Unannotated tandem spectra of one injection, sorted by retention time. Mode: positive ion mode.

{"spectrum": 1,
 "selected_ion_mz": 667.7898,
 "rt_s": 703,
 "Mz": [389.2502, 409.2675, 438.2867, 447.2965, 467.3118, 505.3383, 563.3748, 621.4187, 665.5357, 667.7891],
 "intensity": [1, 1, 1, 1, 1, 1, 1, 1, 4, 100]}

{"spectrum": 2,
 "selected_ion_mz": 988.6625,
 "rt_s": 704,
 "Mz": [117.0903, 157.1257, 186.1256, 563.3729, 621.4074, 679.4611, 737.5035, 795.5428, 853.5848, 988.6608],
 "intensity": [6, 4, 5, 6, 4, 5, 5, 5, 6, 100]}

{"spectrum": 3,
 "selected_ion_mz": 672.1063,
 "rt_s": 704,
 "Mz": [563.3725, 667.7952, 668.1213, 668.4564, 668.7924, 669.1279, 669.3240, 669.4362, 669.9304, 670.4387],
 "intensity": [4, 4, 17, 100, 64, 35, 3, 11, 7, 10]}

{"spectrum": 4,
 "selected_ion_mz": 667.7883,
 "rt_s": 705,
 "Mz": [389.2540, 438.2872, 447.2914, 467.3083, 496.3323, 505.3366, 563.3776, 621.4170, 665.5349, 667.7886],
 "intensity": [1, 1, 1, 1, 1, 1, 1, 1, 1, 100]}

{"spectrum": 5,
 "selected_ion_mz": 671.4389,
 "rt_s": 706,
 "Mz": [667.4539, 667.7885, 668.1237, 668.4582, 668.7933, 669.1257, 669.4225, 669.4540],
 "intensity": [7, 83, 100, 67, 25, 8, 3, 3]}

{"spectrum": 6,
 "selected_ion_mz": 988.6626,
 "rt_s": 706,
 "Mz": [117.0937, 175.1356, 186.1264, 206.1429, 505.3379, 563.3774, 680.4648, 737.5045, 795.5486, 988.6600],
 "intensity": [8, 5, 6, 6, 8, 8, 5, 6, 6, 100]}

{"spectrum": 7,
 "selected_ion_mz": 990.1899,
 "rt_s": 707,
 "Mz": [99.0830, 117.0936, 447.2942, 621.4199, 679.4589, 737.4996, 795.5389, 987.7002, 988.6611, 990.1862],
 "intensity": [1, 2, 1, 2, 2, 2, 2, 1, 16, 100]}

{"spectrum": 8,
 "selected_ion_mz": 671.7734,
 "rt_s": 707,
 "Mz": [667.4548, 667.7900, 668.1238, 668.4578, 668.7916, 669.1272, 669.4410],
 "intensity": [2, 13, 100, 72, 38, 9, 4]}

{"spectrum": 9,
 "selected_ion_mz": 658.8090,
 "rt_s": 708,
 "Mz": [136.0630, 380.2473, 409.2674, 409.7676, 438.2872, 438.7915, 447.2933, 467.3089, 495.2678, 496.3292],
 "intensity": [54, 71, 100, 52, 92, 59, 62, 98, 52, 60]}

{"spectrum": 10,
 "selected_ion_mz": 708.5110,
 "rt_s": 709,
 "Mz": [495.2682, 496.2699, 551.3293, 552.3312, 607.3918, 608.3956, 609.3979, 663.4535, 664.4597, 665.4646],
 "intensity": [50, 16, 81, 25, 100, 40, 9, 88, 43, 8]}

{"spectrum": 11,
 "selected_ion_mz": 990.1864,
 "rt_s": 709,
 "Mz": [233.1761, 447.2976, 505.3337, 563.3813, 621.4237, 679.4651, 737.4949, 795.5430, 988.6581, 990.1876],
 "intensity": [1, 1, 1, 1, 1, 1, 2, 1, 9, 100]}

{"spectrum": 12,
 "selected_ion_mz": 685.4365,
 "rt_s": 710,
 "Mz": [685.4364],
 "intensity": [100]}

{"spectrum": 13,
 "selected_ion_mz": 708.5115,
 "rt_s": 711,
 "Mz": [495.2678, 496.2701, 551.3292, 552.3335, 607.3922, 608.3941, 609.3965, 663.4548, 664.4578, 665.4586],
 "intensity": [67, 19, 89, 30, 100, 35, 10, 90, 41, 9]}

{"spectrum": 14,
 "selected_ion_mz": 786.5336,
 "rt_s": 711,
 "Mz": [123.0929, 124.0879, 125.0841, 495.2668, 551.3292, 552.3309, 607.3900, 608.3933, 663.4522, 664.4592],
 "intensity": [14, 100, 35, 15, 20, 9, 25, 12, 25, 13]}

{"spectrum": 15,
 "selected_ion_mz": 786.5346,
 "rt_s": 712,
 "Mz": [123.0927, 124.0882, 125.0842, 495.2673, 551.3302, 552.3319, 607.3903, 608.3998, 663.4538, 664.4612],
 "intensity": [13, 100, 35, 13, 21, 5, 23, 9, 20, 11]}

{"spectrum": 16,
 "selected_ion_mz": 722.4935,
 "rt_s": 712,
 "Mz": [495.2659, 496.2693, 551.3305, 552.3329, 607.3909, 608.3955, 663.4537, 664.4603, 685.4359, 686.4398],
 "intensity": [9, 3, 15, 5, 15, 5, 10, 5, 100, 21]}

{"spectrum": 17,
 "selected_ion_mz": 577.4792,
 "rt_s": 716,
 "Mz": [282.2790, 299.3057, 574.4938, 575.4186, 575.5026, 577.4811],
 "intensity": [5, 1, 2, 3, 2, 100]}

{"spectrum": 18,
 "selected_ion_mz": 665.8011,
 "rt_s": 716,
 "Mz": [136.0620, 389.2576, 438.2950, 439.2036, 495.2692, 496.2675, 551.3290, 607.3910, 662.4990, 663.4520],
 "intensity": [100, 24, 27, 26, 59, 25, 32, 22, 24, 28]}

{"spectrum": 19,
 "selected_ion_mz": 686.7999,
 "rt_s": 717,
 "Mz": [389.2516, 409.2667, 447.2947, 467.8074, 505.3315, 559.5172, 560.5217, 670.7867, 671.1176, 686.7994],
 "intensity": [1, 1, 1, 2, 1, 3, 2, 1, 1, 100]}

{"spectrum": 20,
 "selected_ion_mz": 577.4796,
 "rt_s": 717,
 "Mz": [281.2927, 282.2823, 299.3053, 310.3116, 537.5309, 575.4253, 575.5048, 577.4810],
 "intensity": [9, 40, 11, 4, 8, 6, 11, 100]}

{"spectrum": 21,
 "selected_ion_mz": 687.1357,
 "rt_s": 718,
 "Mz": [409.2689, 438.7877, 447.2971, 467.3102, 496.3349, 554.3702, 559.5156, 671.1203, 685.4328, 687.1356],
 "intensity": [1, 1, 1, 1, 1, 1, 2, 1, 7, 100]}

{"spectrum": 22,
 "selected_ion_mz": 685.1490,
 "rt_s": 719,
 "Mz": [409.2689, 438.2900, 447.2985, 467.3084, 496.3286, 525.3514, 559.5175, 621.4213, 671.1199, 679.4606],
 "intensity": [67, 53, 96, 64, 60, 52, 100, 55, 60, 71]}

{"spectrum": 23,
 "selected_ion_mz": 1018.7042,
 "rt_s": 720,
 "Mz": [505.3362, 1018.7059],
 "intensity": [2, 100]}

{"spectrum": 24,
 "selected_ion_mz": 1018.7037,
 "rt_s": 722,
 "Mz": [117.0917, 157.1132, 186.1264, 533.3307, 563.3777, 621.4133, 737.5004, 795.5566, 853.5803, 1018.7033],
 "intensity": [2, 2, 2, 1, 1, 2, 3, 2, 2, 100]}

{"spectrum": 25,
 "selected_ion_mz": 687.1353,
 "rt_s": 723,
 "Mz": [389.2530, 409.2675, 438.2903, 467.3089, 496.3298, 563.3724, 621.4133, 679.4570, 685.4385, 687.1359],
 "intensity": [1, 1, 1, 1, 1, 1, 1, 1, 3, 100]}

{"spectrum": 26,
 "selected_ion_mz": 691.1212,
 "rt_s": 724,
 "Mz": [687.1358, 687.4702, 687.8044, 688.1379, 688.4716, 688.8080],
 "intensity": [13, 100, 70, 38, 11, 4]}

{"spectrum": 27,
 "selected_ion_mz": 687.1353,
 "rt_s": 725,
 "Mz": [389.2516, 409.2657, 438.2897, 447.2900, 467.3065, 496.3320, 505.3354, 621.4197, 685.4376, 687.1360],
 "intensity": [1, 1, 1, 1, 1, 1, 1, 1, 3, 100]}

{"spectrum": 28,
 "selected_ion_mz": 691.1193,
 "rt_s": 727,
 "Mz": [687.1348, 687.4704, 687.8046, 688.1385, 688.4753, 688.8013],
 "intensity": [16, 100, 73, 47, 13, 5]}

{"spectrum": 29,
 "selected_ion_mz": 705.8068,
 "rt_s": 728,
 "Mz": [551.3342, 607.3890, 663.4547, 686.8080, 687.1325, 687.4706, 687.8029, 690.8013, 703.4253, 705.8022],
 "intensity": [6, 8, 8, 52, 53, 23, 11, 6, 8, 100]}

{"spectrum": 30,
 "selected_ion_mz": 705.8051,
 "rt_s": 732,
 "Mz": [452.2849, 577.5234, 686.8018, 687.1318, 687.4749, 687.7966, 690.1353, 690.4656, 701.5770, 705.8006],
 "intensity": [2, 3, 10, 13, 11, 4, 5, 5, 2, 100]}

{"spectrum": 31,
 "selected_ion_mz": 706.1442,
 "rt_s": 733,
 "Mz": [447.2837, 505.3323, 551.3372, 679.4605, 686.7995, 687.1286, 687.4688, 690.1317, 690.4670, 706.1432],
 "intensity": [2, 3, 2, 2, 9, 6, 6, 3, 3, 100]}

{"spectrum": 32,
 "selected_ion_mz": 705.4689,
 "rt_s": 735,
 "Mz": [175.1326, 351.2243, 409.7634, 438.2918, 438.7885, 686.8016, 687.1368, 690.1330, 690.4661, 705.4664],
 "intensity": [4, 4, 4, 5, 5, 6, 7, 8, 4, 100]}

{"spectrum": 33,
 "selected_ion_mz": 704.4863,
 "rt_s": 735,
 "Mz": [380.2493, 447.2953, 467.3065, 496.3268, 554.3801, 679.4568, 687.4745, 690.1293, 690.4615, 690.7968],
 "intensity": [74, 67, 88, 72, 76, 60, 55, 56, 83, 100]}

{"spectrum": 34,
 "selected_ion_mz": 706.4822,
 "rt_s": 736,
 "Mz": [380.2454, 409.2758, 447.2887, 525.3534, 563.3790, 621.4203, 679.4590, 686.7970, 687.1339, 706.4819],
 "intensity": [2, 1, 1, 1, 1, 1, 1, 2, 1, 100]}

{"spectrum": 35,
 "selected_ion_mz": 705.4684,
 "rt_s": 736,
 "Mz": [409.2681, 438.2923, 438.7964, 467.3002, 496.3289, 554.3752, 621.4150, 686.8038, 690.8042, 705.4698],
 "intensity": [6, 8, 5, 6, 7, 5, 5, 9, 7, 100]}

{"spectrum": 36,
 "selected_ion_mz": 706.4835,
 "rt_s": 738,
 "Mz": [389.2523, 409.2765, 438.2939, 438.7924, 496.3246, 496.8295, 621.4189, 679.4626, 687.1389, 706.4838],
 "intensity": [1, 1, 2, 1, 1, 1, 1, 1, 1, 100]}

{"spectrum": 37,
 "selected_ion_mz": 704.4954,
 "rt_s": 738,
 "Mz": [175.1333, 380.2440, 389.2542, 409.2669, 447.2846, 467.3075, 496.3330, 554.3658, 679.4739, 690.1318],
 "intensity": [58, 74, 58, 93, 45, 100, 72, 59, 57, 45]}

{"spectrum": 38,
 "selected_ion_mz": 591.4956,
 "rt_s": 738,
 "Mz": [588.5527, 589.4178, 591.4976],
 "intensity": [13, 16, 100]}

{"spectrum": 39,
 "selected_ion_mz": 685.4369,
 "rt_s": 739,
 "Mz": [117.0947, 409.2668, 682.4250, 683.4448, 683.6093, 685.4363],
 "intensity": [7, 6, 9, 17, 7, 100]}

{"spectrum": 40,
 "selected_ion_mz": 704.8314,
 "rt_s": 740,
 "Mz": [117.0919, 380.2495, 409.2672, 409.7670, 438.2897, 447.2948, 467.8084, 496.3338, 496.8299, 679.4656],
 "intensity": [49, 48, 100, 48, 96, 65, 52, 74, 52, 56]}

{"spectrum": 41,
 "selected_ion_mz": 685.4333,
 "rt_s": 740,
 "Mz": [683.4277, 685.4367],
 "intensity": [19, 100]}

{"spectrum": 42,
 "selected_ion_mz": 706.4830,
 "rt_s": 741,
 "Mz": [380.2484, 409.2668, 438.2898, 447.2926, 467.3098, 496.3254, 563.3741, 621.4170, 679.4578, 706.4824],
 "intensity": [1, 2, 1, 1, 1, 1, 1, 1, 1, 100]}

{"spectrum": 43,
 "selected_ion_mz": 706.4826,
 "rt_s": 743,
 "Mz": [409.2683, 409.7657, 438.2888, 447.2842, 467.3106, 496.3287, 505.3377, 621.4171, 679.4629, 706.4825],
 "intensity": [1, 1, 1, 1, 1, 1, 1, 1, 1, 100]}

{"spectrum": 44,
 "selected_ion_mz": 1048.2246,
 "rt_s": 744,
 "Mz": [505.3396, 706.1483, 1046.7025, 1048.2297],
 "intensity": [5, 5, 5, 100]}

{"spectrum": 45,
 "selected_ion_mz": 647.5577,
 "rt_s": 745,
 "Mz": [323.2608, 324.2543, 337.1052, 645.4918, 647.5587],
 "intensity": [27, 8, 14, 5, 100]}

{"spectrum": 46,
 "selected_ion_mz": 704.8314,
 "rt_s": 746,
 "Mz": [380.2460, 389.2523, 409.2702, 438.2883, 447.2949, 467.3087, 496.3287, 563.3758, 621.4173, 679.4609],
 "intensity": [59, 56, 83, 100, 55, 51, 46, 42, 57, 51]}

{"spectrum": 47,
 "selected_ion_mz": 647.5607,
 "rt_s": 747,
 "Mz": [309.2795, 323.2546, 337.1061, 347.2975, 647.5574],
 "intensity": [25, 31, 10, 10, 100]}

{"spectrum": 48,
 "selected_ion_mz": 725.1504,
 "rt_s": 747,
 "Mz": [148.9986, 685.4333, 686.4430, 706.1479, 706.4832, 706.8140, 707.1515, 723.4915, 723.5978, 725.1475],
 "intensity": [20, 31, 12, 43, 55, 28, 15, 13, 12, 100]}

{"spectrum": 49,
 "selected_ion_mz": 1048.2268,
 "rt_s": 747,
 "Mz": [1046.7073, 1048.2316],
 "intensity": [4, 100]}

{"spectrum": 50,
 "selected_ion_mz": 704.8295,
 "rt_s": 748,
 "Mz": [380.2477, 389.2534, 409.2703, 438.2874, 447.2909, 467.3074, 496.3304, 496.8292, 525.3496, 679.4560],
 "intensity": [85, 51, 46, 93, 49, 100, 67, 42, 58, 67]}

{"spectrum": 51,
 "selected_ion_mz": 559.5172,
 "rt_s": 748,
 "Mz": [515.3193, 559.5172],
 "intensity": [3, 100]}

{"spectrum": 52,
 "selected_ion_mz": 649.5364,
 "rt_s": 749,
 "Mz": [337.1032, 647.4200, 647.5587, 647.7504, 649.5388],
 "intensity": [28, 12, 6, 7, 100]}

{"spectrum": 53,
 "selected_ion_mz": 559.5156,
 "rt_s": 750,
 "Mz": [515.3218, 519.2582, 559.5167],
 "intensity": [2, 2, 100]}

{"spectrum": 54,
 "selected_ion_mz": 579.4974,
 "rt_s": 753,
 "Mz": [520.5827, 579.4951],
 "intensity": [2, 100]}

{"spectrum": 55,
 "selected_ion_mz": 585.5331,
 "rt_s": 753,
 "Mz": [582.3737, 582.8749, 585.5322],
 "intensity": [4, 4, 100]}

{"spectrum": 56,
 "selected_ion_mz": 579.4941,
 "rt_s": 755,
 "Mz": [254.2857, 282.2815, 282.3185, 579.4955],
 "intensity": [5, 4, 5, 100]}

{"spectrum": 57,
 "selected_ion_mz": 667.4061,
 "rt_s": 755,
 "Mz": [510.5561, 511.5613, 664.5646, 667.4029],
 "intensity": [7, 5, 6, 100]}

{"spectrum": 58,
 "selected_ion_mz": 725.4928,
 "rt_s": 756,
 "Mz": [148.9994, 597.4930, 685.4333, 686.4455, 706.1498, 706.4835, 707.1572, 723.5005, 723.6003, 725.4929],
 "intensity": [7, 5, 12, 5, 6, 6, 4, 5, 6, 100]}

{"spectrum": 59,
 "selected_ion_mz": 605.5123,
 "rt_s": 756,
 "Mz": [603.4043, 603.4478, 605.5117],
 "intensity": [2, 4, 100]}

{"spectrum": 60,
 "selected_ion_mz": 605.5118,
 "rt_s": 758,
 "Mz": [602.5306, 603.4023, 605.5106],
 "intensity": [4, 8, 100]}

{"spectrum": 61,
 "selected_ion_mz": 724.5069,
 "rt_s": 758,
 "Mz": [117.0930, 148.9981, 389.2465, 467.8020, 583.3932, 597.4860, 685.4365, 686.4366, 706.1489, 706.8104],
 "intensity": [33, 100, 28, 29, 26, 34, 78, 40, 46, 32]}

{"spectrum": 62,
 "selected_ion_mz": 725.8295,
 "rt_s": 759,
 "Mz": [148.9982, 409.2655, 438.2865, 438.7855, 467.3068, 575.5138, 685.4357, 686.4341, 723.4877, 725.8300],
 "intensity": [3, 2, 2, 2, 1, 1, 4, 1, 2, 100]}

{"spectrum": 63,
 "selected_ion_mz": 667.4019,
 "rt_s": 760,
 "Mz": [510.5671, 665.5328, 667.4013],
 "intensity": [5, 7, 100]}

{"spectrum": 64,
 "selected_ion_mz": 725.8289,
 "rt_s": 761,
 "Mz": [148.9985, 380.2473, 438.2873, 467.3101, 525.3488, 597.4850, 685.4351, 686.4420, 723.4891, 725.8296],
 "intensity": [2, 1, 1, 1, 2, 1, 3, 1, 3, 100]}

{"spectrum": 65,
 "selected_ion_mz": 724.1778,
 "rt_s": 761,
 "Mz": [148.9989, 380.2435, 409.2702, 438.2936, 467.3080, 496.3280, 525.3514, 554.3669, 685.4312, 721.4758],
 "intensity": [100, 50, 59, 100, 50, 83, 56, 58, 94, 55]}

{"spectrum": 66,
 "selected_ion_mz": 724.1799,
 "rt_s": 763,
 "Mz": [149.0000, 186.1280, 389.2542, 447.2969, 467.3073, 525.3561, 554.3681, 575.5077, 679.4650, 685.4399],
 "intensity": [74, 51, 50, 46, 82, 48, 61, 42, 74, 100]}

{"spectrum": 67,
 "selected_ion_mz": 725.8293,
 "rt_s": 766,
 "Mz": [148.9990, 380.2532, 409.2658, 438.2877, 467.3084, 496.3344, 525.3459, 679.4578, 685.4290, 725.8298],
 "intensity": [2, 1, 2, 2, 1, 1, 1, 1, 1, 100]}

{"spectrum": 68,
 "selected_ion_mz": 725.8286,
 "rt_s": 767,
 "Mz": [148.9989, 380.2459, 409.2687, 438.2878, 467.3076, 496.3279, 505.3372, 525.3504, 685.4359, 725.8292],
 "intensity": [1, 1, 2, 2, 1, 1, 1, 1, 2, 100]}

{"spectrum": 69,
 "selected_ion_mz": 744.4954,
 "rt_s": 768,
 "Mz": [148.9949, 621.4686, 725.4930, 725.8250, 726.1625, 726.4979, 729.4871, 744.4951],
 "intensity": [9, 6, 43, 56, 31, 11, 7, 100]}

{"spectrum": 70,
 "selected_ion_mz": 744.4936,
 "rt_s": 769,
 "Mz": [148.9957, 301.2144, 725.4913, 725.8344, 726.1637, 726.4901, 729.1462, 729.4958, 729.8250, 744.4996],
 "intensity": [7, 7, 37, 61, 35, 10, 10, 6, 10, 100]}

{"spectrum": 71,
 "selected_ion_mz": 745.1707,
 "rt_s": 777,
 "Mz": [167.0086, 725.4945, 725.8277, 726.1657, 726.5072, 745.1754],
 "intensity": [4, 14, 17, 11, 6, 100]}

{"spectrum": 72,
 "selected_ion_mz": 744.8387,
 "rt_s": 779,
 "Mz": [599.5035, 725.4905, 725.8314, 726.1733, 744.8382],
 "intensity": [3, 5, 7, 5, 100]}

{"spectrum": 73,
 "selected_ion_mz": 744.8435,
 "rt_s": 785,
 "Mz": [467.3145, 525.3532, 699.7548, 742.4500, 744.8408],
 "intensity": [2, 2, 2, 2, 100]}

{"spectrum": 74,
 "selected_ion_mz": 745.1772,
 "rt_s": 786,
 "Mz": [148.9988, 195.0105, 409.2706, 461.2013, 599.5005, 600.5005, 725.4899, 742.4567, 743.4680, 745.1757],
 "intensity": [3, 1, 1, 2, 2, 2, 1, 1, 3, 100]}

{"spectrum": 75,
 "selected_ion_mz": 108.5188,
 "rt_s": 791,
 "Mz": [57.9388, 90.9475, 97.0124, 101.9497, 102.9577, 106.0147],
 "intensity": [89, 47, 100, 60, 50, 97]}

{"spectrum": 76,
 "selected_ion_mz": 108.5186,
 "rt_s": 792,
 "Mz": [57.9388, 72.9392, 88.0068, 90.9491, 92.9498, 96.0113, 97.0115, 99.9496, 101.9487, 106.0156],
 "intensity": [97, 55, 25, 44, 24, 28, 68, 33, 21, 100]}

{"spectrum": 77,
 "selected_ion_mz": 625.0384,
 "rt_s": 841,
 "Mz": [393.9724, 477.9896, 540.0065, 558.0170, 622.0289, 623.0316],
 "intensity": [2, 4, 11, 4, 100, 18]}

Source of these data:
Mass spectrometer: maXis
Sample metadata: method: C18 RP-UHPLC, positive mode, maXis Impact; run type: blank
Study: GFOP - Food - Plate12 fruit vegetable
MassIVE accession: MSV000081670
